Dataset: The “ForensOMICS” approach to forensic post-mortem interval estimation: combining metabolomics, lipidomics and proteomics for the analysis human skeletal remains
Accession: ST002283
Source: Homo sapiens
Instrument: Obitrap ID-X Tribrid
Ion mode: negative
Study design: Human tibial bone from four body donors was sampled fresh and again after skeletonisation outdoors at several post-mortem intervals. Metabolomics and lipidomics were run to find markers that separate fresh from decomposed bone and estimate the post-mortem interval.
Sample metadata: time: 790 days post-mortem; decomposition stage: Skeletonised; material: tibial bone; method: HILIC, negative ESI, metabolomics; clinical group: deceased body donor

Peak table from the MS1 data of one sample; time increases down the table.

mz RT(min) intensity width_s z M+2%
740.602 8.34 4.9e4 4 1 -
795.633 8.34 4.2e4 5 - -
1127.604 8.34 3.9e4 6 1 -
1053.600 8.34 3.8e4 6 1 -
956.647 8.34 2.8e4 18 - -
1121.588 8.34 2.6e4 5 1 -
375.256 8.34 2.5e4 79 - -
1195.592 8.34 2.3e4 3 - -
535.384 8.35 4.4e4 35 - -
1189.573 8.35 2.8e4 5 - -
739.535 8.35 2.6e4 20 - -
943.622 8.37 3.5e4 5 - -
914.611 8.37 3.0e4 11 - -
955.587 8.37 2.5e4 5 1 -
887.599 8.37 2.3e4 12 - -
875.634 8.38 8.7e4 5 1 -
733.438 8.38 4.5e4 27 - -
726.610 8.38 3.3e4 12 1 -
1027.585 8.38 2.6e4 12 1 -
965.615 8.39 8.8e4 5 1 24
858.619 8.39 7.2e4 4 1 -
959.598 8.39 5.0e4 5 - -
819.612 8.39 4.8e4 5 - -
1095.571 8.39 3.1e4 4 1 -
361.124 8.39 2.5e4 72 - -
1033.603 8.40 5.8e4 5 1 -
844.632 8.40 2.7e4 30 - -
769.615 8.40 2.6e4 5 - -
720.408 8.41 9.9e4 67 - -
739.622 8.41 5.3e4 8 1 -
1101.590 8.41 2.6e4 6 - -
377.248 8.41 2.5e4 7 - -
416.282 8.42 8.2e4 34 - -
377.243 8.42 3.6e4 89 - -
790.476 8.42 3.0e4 10 - -
628.871 8.42 2.4e4 25 - -
518.300 8.43 2.4e4 48 - -
588.511 8.44 9.8e4 5 1 36
743.639 8.44 8.6e4 5 1 -
873.714 8.44 3.7e4 5 - -
612.388 8.44 2.3e4 43 - -
827.584 8.44 2.3e4 15 - -
763.607 8.45 3.4e4 7 - -
894.651 8.45 2.4e4 14 - -
439.282 8.46 9.8e4 114 - -
615.530 8.46 5.6e4 5 1 -
758.562 8.46 3.2e4 3 - -
694.597 8.46 2.2e4 4 - -
789.622 8.47 5.4e4 5 1 -
799.426 8.47 3.7e4 25 - -
491.315 8.47 3.0e4 5 - -
377.294 8.47 2.6e4 6 - -
811.494 8.47 2.4e4 16 - -
519.389 8.48 5.0e4 99 - -
759.574 8.48 3.9e4 7 - -
534.282 8.48 3.2e4 18 - -
859.575 8.48 2.2e4 18 - -
438.872 8.49 4.4e4 4 - -
1034.732 8.50 8.0e4 6 1 26
857.557 8.50 4.9e4 6 - -
780.823 8.50 4.8e4 16 - -
757.557 8.50 3.9e4 6 - -
698.795 8.50 2.4e4 18 - -
768.582 8.50 2.3e4 18 - -
661.524 8.51 6.2e4 5 1 -
624.865 8.51 2.4e4 19 - -
760.571 8.52 7.9e4 13 1 -
1002.705 8.52 3.1e4 7 - -
608.524 8.53 2.9e4 4 - -
784.579 8.53 2.6e4 12 - -
790.403 8.53 2.4e4 54 - -
1008.716 8.54 4.1e4 4 1 -
742.569 8.54 4.0e4 9 - -
444.890 8.54 3.3e4 28 - -
790.594 8.54 3.3e4 6 - -
467.303 8.54 2.4e4 23 - -
786.840 8.55 3.8e4 26 - -
577.518 8.55 3.7e4 5 - -
727.523 8.55 3.2e4 5 - -
606.296 8.55 2.3e4 5 - -
848.810 8.55 2.2e4 28 - -
676.517 8.56 6.6e4 6 - -
564.533 8.56 6.4e4 6 - -
722.522 8.56 5.0e4 3 - -
708.824 8.56 4.7e4 14 - -
690.390 8.56 2.7e4 8 - -
879.553 8.56 2.7e4 28 - -
718.564 8.56 2.5e4 5 - -
644.460 8.57 1.1e5 6 1 91
1166.052 8.57 1.1e5 4 1 58
654.566 8.57 6.0e4 5 1 -
732.552 8.57 5.2e4 5 - -
1176.081 8.57 4.7e4 5 1 -
740.497 8.57 4.4e4 5 1 -
854.828 8.57 2.5e4 14 - -
614.828 8.57 2.5e4 4 - -
776.605 8.58 3.8e4 5 - -
976.690 8.58 2.7e4 3 - -
668.498 8.58 2.5e4 4 - -
662.547 8.59 9.2e4 3 1 35
704.546 8.59 8.9e4 10 1 -
623.518 8.59 6.7e4 6 1 -
852.654 8.59 6.1e4 9 1 -
746.514 8.59 3.8e4 3 - -
677.520 8.59 3.1e4 5 - -
565.538 8.59 3.1e4 5 - -
811.568 8.60 1.1e5 12 1 -
741.565 8.60 6.0e4 11 - -
689.566 8.60 2.9e4 5 - -
952.683 8.60 2.4e4 4 - -
994.594 8.60 2.3e4 2 - -
735.551 8.60 8.3e4 13 - -
686.592 8.60 6.0e4 5 1 -
926.607 8.60 4.9e4 5 1 -
543.440 8.60 4.8e4 7 1 -
931.616 8.60 2.4e4 15 - -
536.882 8.61 2.4e4 59 - -
943.670 8.61 2.2e4 3 - -
875.683 8.63 9.4e4 7 1 -
746.591 8.63 4.4e4 12 - -
911.644 8.64 1.0e5 5 1 -
826.638 8.64 8.1e4 5 1 -
736.553 8.64 4.9e4 12 - -
645.617 8.64 4.8e4 5 - -
646.620 8.64 3.6e4 5 - -
816.610 8.64 2.8e4 5 - -
861.752 8.65 1.2e5 8 1 20
979.629 8.65 4.4e4 12 - -
676.564 8.65 3.9e4 7 - -
853.598 8.65 3.7e4 4 - -
598.853 8.65 2.9e4 45 - -
929.738 8.65 2.6e4 5 - -
750.532 8.66 7.5e4 6 - -
721.410 8.66 5.7e4 65 - -
1178.774 8.66 4.8e4 5 1 -
776.812 8.66 3.3e4 38 - -
849.666 8.66 3.0e4 5 - -
675.565 8.66 2.8e4 4 - -
697.408 8.66 2.7e4 51 - -
776.549 8.66 2.4e4 12 - -
751.535 8.67 5.8e4 5 - -
811.495 8.67 2.5e4 15 - -
445.220 8.67 2.4e4 21 - -
356.279 8.68 1.0e5 6 1 -
1152.758 8.69 6.0e4 5 1 -
668.464 8.69 3.4e4 5 - -
771.611 8.69 2.9e4 4 - -
695.483 8.69 2.7e4 5 - -
651.368 8.69 2.6e4 64 - -
383.351 8.69 2.6e4 30 - -
775.555 8.69 2.3e4 3 - -
767.579 8.70 4.9e4 28 - -
953.615 8.70 3.9e4 6 - -
859.736 8.70 2.7e4 7 - -
885.628 8.71 8.9e4 5 1 -
705.576 8.71 5.2e4 12 - -
432.863 8.71 2.9e4 26 - -
526.848 8.71 2.5e4 39 - -
708.525 8.71 2.4e4 54 - -
666.840 8.71 2.3e4 19 - -
809.618 8.72 2.6e4 5 - -
873.665 8.72 2.4e4 6 - -
679.561 8.73 1.0e5 11 1 -
670.596 8.73 9.8e4 4 1 -
784.586 8.73 8.8e4 5 1 -
712.836 8.73 7.2e4 33 - -
733.588 8.73 5.8e4 8 1 -
877.551 8.73 5.6e4 22 - -
722.406 8.73 5.3e4 24 - -
789.474 8.73 4.2e4 39 1 38
727.508 8.73 3.5e4 5 - -
886.460 8.73 3.5e4 26 1 -
674.394 8.73 3.4e4 12 - -
765.455 8.73 3.1e4 62 - -
895.653 8.73 2.5e4 13 - -
739.622 8.74 4.1e4 5 1 -
630.808 8.74 3.0e4 33 - -
453.924 8.74 2.9e4 32 - -
923.808 8.74 2.8e4 5 - -
607.325 8.74 2.7e4 17 - -
1044.698 8.74 2.4e4 10 - -
659.521 8.75 5.6e4 5 1 -
702.808 8.75 3.6e4 39 - -
721.491 8.75 3.0e4 6 - -
580.864 8.75 2.8e4 20 - -
390.873 8.75 2.4e4 27 - -
782.829 8.75 2.3e4 15 - -
912.648 8.76 3.8e4 5 - -
525.429 8.76 2.7e4 6 - -
395.264 8.77 4.7e4 6 - -
690.591 8.77 3.3e4 8 - -
847.655 8.77 2.9e4 3 - -
723.591 8.77 2.6e4 6 - -
611.523 8.78 4.9e4 5 - -
568.835 8.78 4.0e4 15 - -
468.895 8.78 2.8e4 25 - -
774.805 8.78 2.5e4 27 - -
633.505 8.78 2.5e4 3 - -
386.860 8.78 2.2e4 11 - -
764.453 8.80 5.7e4 72 - -
